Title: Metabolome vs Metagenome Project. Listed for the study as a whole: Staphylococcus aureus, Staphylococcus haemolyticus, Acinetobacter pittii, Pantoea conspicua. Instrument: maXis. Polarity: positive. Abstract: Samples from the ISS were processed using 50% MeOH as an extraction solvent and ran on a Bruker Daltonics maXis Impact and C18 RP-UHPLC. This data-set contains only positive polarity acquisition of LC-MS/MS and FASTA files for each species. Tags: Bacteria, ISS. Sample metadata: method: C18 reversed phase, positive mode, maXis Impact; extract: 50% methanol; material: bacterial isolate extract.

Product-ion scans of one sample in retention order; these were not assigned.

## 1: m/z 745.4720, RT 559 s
1) 94.0633   0.04
2) 117.0870   0.04
3) 194.9966   1.00
4) 196.0008   0.09
5) 291.2014   0.06
6) 302.1912   0.04
7) 371.2278   0.04
8) 389.2347   0.04
9) 551.4830   0.16
10) 552.4850   0.11
11) 552.5253   0.05
12) 573.4716   0.05
13) 679.4509   0.04
14) 745.4659   0.17

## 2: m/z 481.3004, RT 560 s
1) 90.9816   0.12
2) 134.0663   0.09
3) 150.0781   0.11
4) 184.8916   0.14
5) 200.2039   0.10
6) 216.9444   0.10
7) 225.1161   0.10
8) 239.0579   0.10
9) 263.2078   0.09
10) 283.2759   0.09
11) 343.2691   0.09
12) 391.2537   0.09
13) 418.1974   0.09
14) 481.2989   1.00

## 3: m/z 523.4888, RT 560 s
1) 85.1021   0.14
2) 95.0887   0.12
3) 116.9280   0.11
4) 271.1406   0.12
5) 359.1652   0.10
6) 443.3636   0.11
7) 468.2235   0.19
8) 481.3008   1.00
9) 481.3732   0.12
10) 482.3059   0.39
11) 483.3412   0.12
12) 499.3031   0.13
13) 507.4360   0.18
14) 523.4880   0.20

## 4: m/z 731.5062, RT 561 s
1) 109.0804   0.05
2) 117.0976   0.05
3) 157.1166   0.05
4) 176.9983   0.07
5) 195.0095   1.00
6) 197.0096   0.07
7) 380.7592   0.06
8) 447.7991   0.05
9) 496.0081   0.05
10) 537.5036   0.12
11) 538.5092   0.09
12) 559.4822   0.09
13) 693.4232   0.05
14) 731.5058   0.22

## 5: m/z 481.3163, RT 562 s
1) 112.1263   0.09
2) 127.0502   0.10
3) 140.0757   0.12
4) 147.0207   0.10
5) 172.0302   0.11
6) 186.0758   0.10
7) 213.2201   0.11
8) 240.9405   0.09
9) 289.2021   0.09
10) 343.2499   0.14
11) 383.2904   0.11
12) 392.2117   0.09
13) 438.2286   0.09
14) 481.3161   1.00

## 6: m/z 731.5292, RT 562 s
1) 108.0919   0.05
2) 117.1004   0.07
3) 127.1623   0.06
4) 131.0963   0.06
5) 177.0056   0.10
6) 195.0160   1.00
7) 196.0211   0.07
8) 371.1860   0.05
9) 438.3244   0.06
10) 537.5309   0.19
11) 538.5203   0.10
12) 559.4982   0.06
13) 577.5081   0.06
14) 731.5355   0.17

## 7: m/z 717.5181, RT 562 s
1) 81.0794   0.07
2) 110.9924   0.06
3) 120.9758   0.06
4) 123.1255   0.06
5) 164.0217   0.07
6) 195.0164   1.00
7) 215.8145   0.07
8) 262.8703   0.07
9) 284.0861   0.06
10) 401.2337   0.07
11) 518.3063   0.06
12) 523.5046   0.12
13) 545.4774   0.07
14) 717.5153   0.22

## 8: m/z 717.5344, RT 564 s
1) 81.0784   0.05
2) 83.0939   0.08
3) 158.1255   0.06
4) 177.0088   0.06
5) 195.0226   1.00
6) 435.3299   0.07
7) 438.3298   0.06
8) 455.3275   0.07
9) 498.7235   0.06
10) 523.5250   0.14
11) 524.5222   0.06
12) 525.5186   0.06
13) 545.5093   0.09
14) 717.5445   0.12

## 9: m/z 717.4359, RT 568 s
1) 87.0604   0.11
2) 137.0972   0.09
3) 186.1172   0.09
4) 194.9946   1.00
5) 195.9958   0.14
6) 196.9948   0.09
7) 415.9239   0.09
8) 455.2702   0.10
9) 496.0668   0.09
10) 523.4486   0.25
11) 524.4490   0.13
12) 554.8444   0.12
13) 591.3498   0.08
14) 717.4308   0.23

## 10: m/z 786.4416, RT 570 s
1) 117.0764   0.14
2) 131.0697   0.16
3) 146.0783   0.12
4) 173.0822   0.17
5) 179.0844   0.12
6) 194.9860   0.14
7) 313.1638   0.14
8) 380.1945   0.12
9) 389.2099   0.12
10) 396.8907   0.13
11) 438.2451   0.12
12) 496.2680   0.27
13) 641.3535   0.14
14) 786.4406   1.00

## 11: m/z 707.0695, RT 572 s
1) 117.0736   0.23
2) 131.0732   0.17
3) 194.9748   0.32
4) 253.8152   0.16
5) 299.2305   0.15
6) 360.9724   0.15
7) 361.7567   0.16
8) 381.2410   0.15
9) 474.9071   0.16
10) 537.4243   0.37
11) 538.4098   0.19
12) 591.6282   0.20
13) 705.3812   0.17
14) 707.0712   1.00

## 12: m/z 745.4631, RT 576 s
1) 186.1119   0.11
2) 194.9942   1.00
3) 409.2471   0.10
4) 467.2918   0.11
5) 496.8030   0.09
6) 525.3017   0.10
7) 525.8293   0.14
8) 551.4692   0.19
9) 552.4799   0.10
10) 641.9014   0.10
11) 728.4402   0.11
12) 737.4626   0.11
13) 743.4568   0.11
14) 745.4608   0.16
